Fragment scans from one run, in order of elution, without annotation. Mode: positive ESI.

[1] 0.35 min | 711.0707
MAJOR: 283.0497; 285.0466; 336.0529; 338.0498; 340.0477; 389.0562; 391.0530; 393.0505; 442.0605; 444.0566; 446.0538; 497.0594; 499.0572; 552.0601; 605.0626; 658.0665; 711.0684. MINOR: 177.0428; 287.0439; 495.0634; 550.0632; 603.0638.

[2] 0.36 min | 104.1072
MAJOR: 58.0639; 60.0798; 104.1034. MINOR: 56.0471; 59.0710.

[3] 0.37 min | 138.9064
MAJOR: 80.9487; 93.0445; 121.0375; 138.9088. MINOR: 66.0340; 66.0409; 68.0551; 80.9715; 95.0590; 95.0652; 96.9222.

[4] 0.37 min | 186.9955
MAJOR: 104.9927; 112.8954; 186.9960.

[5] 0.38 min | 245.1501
MAJOR: 80.9492; 104.9934; 112.8958; 139.1113; 245.1468. MINOR: 61.0387; 69.0735; 87.0195; 96.9238; 111.1156; 156.1377; 157.1232; 162.9533; 181.1854; 185.1230; 186.9971; 199.1400; 209.1683; 227.0808; 227.1375; 227.1472; 227.1811.

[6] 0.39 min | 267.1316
MAJOR: 168.9487; 250.1035; 267.1291. MINOR: 67.0564; 91.0544; 98.9860; 112.8975; 114.8944; 116.8974; 150.9829; 163.1091; 166.9486; 182.1116; 206.9857; 207.0088; 249.1184; 249.1496; 250.1788.

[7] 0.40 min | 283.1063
MAJOR: 81.0369; 96.9260; 114.9623; 223.0558; 223.1275. MINOR: 107.0830; 112.8969; 114.8900; 169.0565; 171.0238; 201.0778; 213.1352; 222.9662; 223.0790.

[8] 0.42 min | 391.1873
MAJOR: 112.8956; 292.8756; 391.1893. MINOR: 136.9398; 149.0231; 210.8737; 218.9421; 226.9856; 293.1089; 308.8452; 331.0750; 355.2675; 373.2057; 373.2710.

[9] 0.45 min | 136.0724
MAJOR: 136.0741. MINOR: 65.0418; 65.0524; 77.0408; 91.0517; 109.0125.

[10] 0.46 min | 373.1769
MAJOR: 355.2612; 373.1752. MINOR: 119.0887; 131.0880; 151.1062; 157.1034; 171.1141; 176.8772; 213.1691; 225.1725; 227.1779; 239.1792; 261.1873; 275.0414; 284.2036; 291.0838; 302.2174; 313.1192; 319.2356; 320.2307; 338.2334; 355.1912.

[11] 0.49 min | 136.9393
MAJOR: 136.9430. MINOR: 65.0418; 77.0364; 78.9346; 82.0321; 91.0577; 92.0490; 109.0842; 109.1055; 120.0429.

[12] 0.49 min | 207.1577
MAJOR: 73.0670; 131.1067; 207.1548. MINOR: 59.0516; 59.0637; 77.0408; 79.0546; 91.0563; 109.0763; 117.0929; 118.0641; 119.0615; 121.0820; 122.0888; 133.0674; 161.1299; 165.0921; 178.0827; 189.1388.

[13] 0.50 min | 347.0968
MAJOR: 120.9664; 287.0790; 347.0974. MINOR: 97.0694; 121.0660; 123.0844; 191.1407; 197.1363; 212.1119; 241.1623; 283.1154; 293.1983; 311.1948; 315.1377; 329.2091.

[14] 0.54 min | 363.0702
MAJOR: 136.9405; 303.0509. MINOR: 345.2496; 363.0705.

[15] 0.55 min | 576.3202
MAJOR: 104.1069; 184.0746; 426.1412; 558.3207. MINOR: 86.0998; 125.0013; 162.0736; 162.1139; 162.1468; 189.1417; 190.1484; 323.1921; 356.1318; 399.2339; 425.1385; 436.2098; 453.1577; 453.1738; 476.2388; 517.2106; 517.2275; 540.3187.

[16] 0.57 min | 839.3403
MAJOR: 425.1363; 453.1671. MINOR: 839.3396.

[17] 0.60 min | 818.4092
MAJOR: 387.1804; 404.2070; 415.2121; 432.2383; 818.4099. MINOR: 119.0860; 135.0805; 281.1387.

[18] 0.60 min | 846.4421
MAJOR: 415.2106; 432.2371; 846.4391. MINOR: 119.0862; 135.0807; 281.1385; 295.1169; 397.2012.

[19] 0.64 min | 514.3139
MAJOR: 514.3160. MINOR: 55.0561; 83.0880; 100.1136; 119.0865; 124.9923; 129.0547; 135.0782; 185.0243; 260.0716; 281.1360; 281.1463; 295.1200; 327.2002; 415.2090; 454.1615; 472.1624; 497.3611.

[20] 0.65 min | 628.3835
MAJOR: 214.1810; 555.0930; 611.1555. MINOR: 154.1231; 196.1714; 415.2174; 423.0039; 499.0286; 610.3668; 610.3939; 628.3835.

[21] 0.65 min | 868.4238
MAJOR: 453.1670; 454.1712.

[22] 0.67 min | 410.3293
MAJOR: 357.2788; 410.3262. MINOR: 133.1010; 149.0241; 149.1316; 161.1338; 175.1470; 215.1794; 221.1536; 229.1945; 243.2099; 321.2588; 339.2712; 364.2283; 375.2920; 392.2187; 393.2205; 393.3035; 393.3234.

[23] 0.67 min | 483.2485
MAJOR: 69.0477; 119.0861; 284.1837; 361.1872; 415.2050; 421.1381; 421.1478; 423.2311.

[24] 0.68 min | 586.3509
MAJOR: 184.0731; 568.3371; 586.3479. MINOR: 104.1070; 371.2283; 415.2127; 550.3235; 569.4292.

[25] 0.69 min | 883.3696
MAJOR: 453.1664; 469.1622; 883.3605. MINOR: 437.1914; 454.1737; 455.1690; 469.1968; 469.2270.

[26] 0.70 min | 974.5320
MAJOR: 542.3223; 560.3317. MINOR: 184.0725; 678.3960.

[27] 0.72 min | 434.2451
MAJOR: 119.0859; 120.0894; 135.0804; 417.2186; 434.2452. MINOR: 107.0859; 121.0928; 136.0841; 137.0864; 281.1382; 282.1428; 283.1443; 416.2139.

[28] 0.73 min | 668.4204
MAJOR: 194.1533; 254.2114; 668.4108. MINOR: 80.0540; 119.0843; 236.2004; 415.2091; 453.1683; 455.1765; 650.4003; 651.3123.

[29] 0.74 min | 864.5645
MAJOR: 297.1327; 415.2113; 416.2197; 432.2429; 433.2478; 437.1932; 449.2473; 453.1653; 454.1642; 864.5607. MINOR: 119.0849; 415.2404; 417.2157; 431.2030; 434.2372; 450.1995; 450.2302; 450.3076; 450.3290; 453.1888; 829.5507; 847.3521.

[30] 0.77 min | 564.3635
MAJOR: 184.0735; 546.3566; 564.3638. MINOR: 104.1069; 135.0811; 244.2206; 528.3388; 547.1844; 547.2239.

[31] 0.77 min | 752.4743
MAJOR: 415.2117; 432.2381. MINOR: 119.0856; 135.0801; 281.1378; 303.2310; 752.4714.

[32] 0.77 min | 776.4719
MAJOR: 415.2104; 432.2369. MINOR: 119.0857; 135.0801; 281.1386; 327.2304; 362.2701; 454.1707; 455.1662; 456.1694; 776.4662.

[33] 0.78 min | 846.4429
MAJOR: 415.2108; 432.2373. MINOR: 119.0859; 135.0800; 281.1378; 846.4404.

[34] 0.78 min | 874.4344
MAJOR: 415.2079; 443.2054; 443.2310; 453.1670; 460.2581. MINOR: 119.0858; 281.1385; 416.2493; 432.2370; 437.1864; 442.2026; 459.1346; 812.3923; 814.3517; 874.4376.

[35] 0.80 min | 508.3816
MAJOR: 135.1150; 191.1817; 195.1203; 283.1768; 393.0796; 449.1489; 491.1801; 491.2157; 508.3807. MINOR: 89.0688; 119.0898; 133.0830; 133.0927; 149.1291; 239.1461; 260.9843; 337.0166; 337.0278; 341.2650; 393.1050; 448.2161; 449.1040.

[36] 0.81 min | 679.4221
MAJOR: 341.1796; 359.1957; 679.4175. MINOR: 265.1955; 377.1975; 437.1880; 453.1676; 643.3925; 661.4129; 661.4680.

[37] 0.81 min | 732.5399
MAJOR: 437.1958; 438.1967; 732.5416. MINOR: 59.0519; 119.0841; 175.1331; 233.1715; 291.2125; 317.1699; 317.2099; 318.2145; 349.2569; 369.1809; 386.2137; 415.2149; 416.2190; 417.2041; 432.2336; 453.1687; 454.1653; 612.1597; 715.5167.

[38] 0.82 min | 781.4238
MAJOR: 367.2210; 437.1921; 781.4186. MINOR: 349.2049; 453.1662; 460.2553; 719.3730.

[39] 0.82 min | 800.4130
MAJOR: 369.1823; 386.2086; 415.2105; 432.2375; 800.4102. MINOR: 119.0855; 135.0809; 281.1373; 313.1203; 453.1685; 454.1715.

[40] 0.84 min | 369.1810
MAJOR: 313.1199; 369.1822. MINOR: 83.0503; 175.0165; 227.0489; 257.0559; 351.2114.

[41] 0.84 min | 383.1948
MAJOR: 365.1802; 383.1981. MINOR: 69.0689; 81.0731; 107.0492; 107.0852; 119.0901; 133.0614; 139.1114; 145.0989; 147.1159; 157.1076; 163.1527; 177.1588; 194.0763; 197.1304; 214.1286; 215.1417; 247.2453; 322.9916; 365.3160; 366.3031.

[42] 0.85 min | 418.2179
MAJOR: 119.0855; 120.0886; 249.1147; 345.1373; 401.2068; 418.2212. MINOR: 107.0859; 121.0951; 133.0629; 135.0786; 136.0809; 237.1647; 245.0977; 267.1223; 288.0721; 289.0762; 297.1655; 341.1812; 344.1321; 359.1849; 401.2646; 401.3456.

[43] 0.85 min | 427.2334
MAJOR: 59.0630; 427.2385. MINOR: 89.0579; 133.0872; 276.1282; 284.1822; 346.2023; 349.2103; 356.2624; 365.2041; 409.2753.

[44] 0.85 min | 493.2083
MAJOR: 275.0621; 331.1234; 331.1385; 377.0908; 387.1957; 395.1047; 433.1230; 451.1642; 451.1831; 476.3037; 493.2124. MINOR: 147.0200; 147.1085; 165.0299; 339.0339; 364.1751; 369.1951; 377.1205; 433.1595; 433.1818.

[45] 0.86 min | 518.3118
MAJOR: 119.0858; 415.2112; 501.2841; 518.3177. MINOR: 69.0333; 104.1056; 129.0555; 135.0798; 147.0646; 165.0759; 184.0733; 233.1450; 281.1415; 295.1133; 342.1883; 458.1666; 459.2294; 499.6826.

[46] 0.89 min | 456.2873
MAJOR: 88.1138; 456.2867. MINOR: 59.0631; 59.0737; 119.0877; 149.0253; 156.1396; 163.0697; 163.0798; 318.0840; 318.1723; 319.0933; 336.1987; 360.1846; 396.2418; 403.3501; 421.2655; 421.3284; 438.2913; 439.2558; 439.3399; 454.7151.

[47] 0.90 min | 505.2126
MAJOR: 337.0249; 393.0863; 449.1511. MINOR: 83.0508; 367.1913; 381.1597; 383.1956; 385.1655; 385.2043; 423.1642; 445.2303; 470.3266; 488.2040; 488.2768; 505.2145.

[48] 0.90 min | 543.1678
MAJOR: 487.1036; 526.1839; 543.1652. MINOR: 184.0725; 185.0782; 413.0525; 414.0600; 469.1174; 470.1222; 525.1667; 541.4265.

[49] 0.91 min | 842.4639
MAJOR: 449.1480; 522.2386; 842.4709. MINOR: 303.2291; 321.2397; 393.0835; 427.2210; 428.2617; 437.1930; 438.1954; 439.2505; 450.1656; 453.1620; 457.2524; 466.1796; 505.2097; 807.4358.

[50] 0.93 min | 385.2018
MAJOR: 133.0650; 251.1281. MINOR: 105.0683; 119.0868; 151.0736; 233.1249; 280.2367; 325.1642; 343.2067; 350.2753; 350.3079; 367.1950; 367.2852; 368.2713; 368.2902.

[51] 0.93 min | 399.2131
MAJOR: 287.0674; 343.1291. MINOR: 83.0505; 119.0872; 175.0136; 227.0452; 235.1454; 283.1089; 299.1666; 338.9650; 339.2166.

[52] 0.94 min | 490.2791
MAJOR: 119.0853; 145.0496; 145.1024; 159.0823; 279.1234; 321.1709; 331.1317; 339.1783; 387.1952; 395.1880; 413.1938; 455.2381; 473.2687. MINOR: 133.0633; 135.0746; 163.0677; 177.1277; 205.1024; 261.1147; 394.3350; 419.3073; 455.3249.

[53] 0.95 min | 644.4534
MAJOR: 230.2484; 644.4485. MINOR: 163.0741; 343.1571; 415.2517; 627.1722.

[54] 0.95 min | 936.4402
MAJOR: 415.2104; 432.2353; 449.1471; 505.2164; 522.2286; 936.4308. MINOR: 119.0859; 135.0808; 281.1353; 393.0832; 415.2444; 522.2509; 522.2792.

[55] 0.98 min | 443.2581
MAJOR: 59.0625; 365.1837; 383.1873; 443.2574. MINOR: 119.0848; 130.9288; 133.0350; 172.9440; 181.0132; 218.1380; 251.2278; 339.0297; 367.1975; 383.2039; 425.2298.

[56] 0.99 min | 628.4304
MAJOR: 230.2468; 313.1398; 316.2884. MINOR: 91.0543; 119.0854; 149.0217; 163.0837; 197.1888; 205.0881; 223.1410; 295.2196; 299.2734; 313.1498; 330.1671; 506.2674.

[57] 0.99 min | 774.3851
MAJOR: 415.2158; 432.2386. MINOR: 119.0869; 135.0792; 163.0733; 230.2542; 281.1459; 318.2202; 343.1500; 360.1809; 360.2539; 397.1992; 415.2400; 426.2359; 430.8668; 438.1909; 449.1549; 453.1542; 454.1629.

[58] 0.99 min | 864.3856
MAJOR: 163.0755; 343.1497; 360.1877; 393.0871; 449.1475; 468.3066; 505.2225; 522.2260; 522.2478. MINOR: 343.1925; 449.1744; 542.3371.

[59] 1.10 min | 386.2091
MAJOR: 215.1433; 313.1206; 369.1836; 386.2097. MINOR: 57.0724; 131.0870; 145.0996; 159.0791; 159.1160; 173.0972; 173.1339; 187.1114; 201.1272; 219.1384; 225.1146; 257.0536; 281.1737; 323.2227; 351.2129.

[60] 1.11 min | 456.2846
MAJOR: 88.1125; 156.1371; 456.2857. MINOR: 59.0622; 88.0753; 149.0206; 149.0957; 380.1753; 396.2348; 421.2474; 421.3343.

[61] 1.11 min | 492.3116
MAJOR: 184.0735; 475.2955; 492.3057. MINOR: 57.0748; 86.0975; 104.1054; 124.9994; 135.1138; 148.1494; 195.1240; 219.2062; 251.0473; 307.0945; 307.1084; 363.1752; 363.2003; 419.2294; 474.2877; 474.3058; 475.2229; 475.2414.

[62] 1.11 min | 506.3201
MAJOR: 506.3224. MINOR: 60.0829; 86.0944; 104.1069; 119.0871; 162.9514; 184.0702; 194.1096; 394.0927; 429.2451; 446.1964; 447.1906; 488.3040; 489.2407; 489.2500.

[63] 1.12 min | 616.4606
MAJOR: 274.2754; 470.2275; 554.3610; 599.3785; 599.4231; 616.4603. MINOR: 133.0929; 184.0729; 219.1687; 336.2037; 339.3004; 364.1854; 442.2302; 459.2635; 496.1782; 498.2951; 500.2277; 543.3241; 556.2706; 557.1624; 581.3153; 598.3829.

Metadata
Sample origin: Rattus norvegicus
Sample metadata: genotype: low capacity runner; material: plasma; treatment: ad libitum feeding; time: 52 weeks of diet; method: reversed phase LC-QTOF; feeding state: Fast
Study: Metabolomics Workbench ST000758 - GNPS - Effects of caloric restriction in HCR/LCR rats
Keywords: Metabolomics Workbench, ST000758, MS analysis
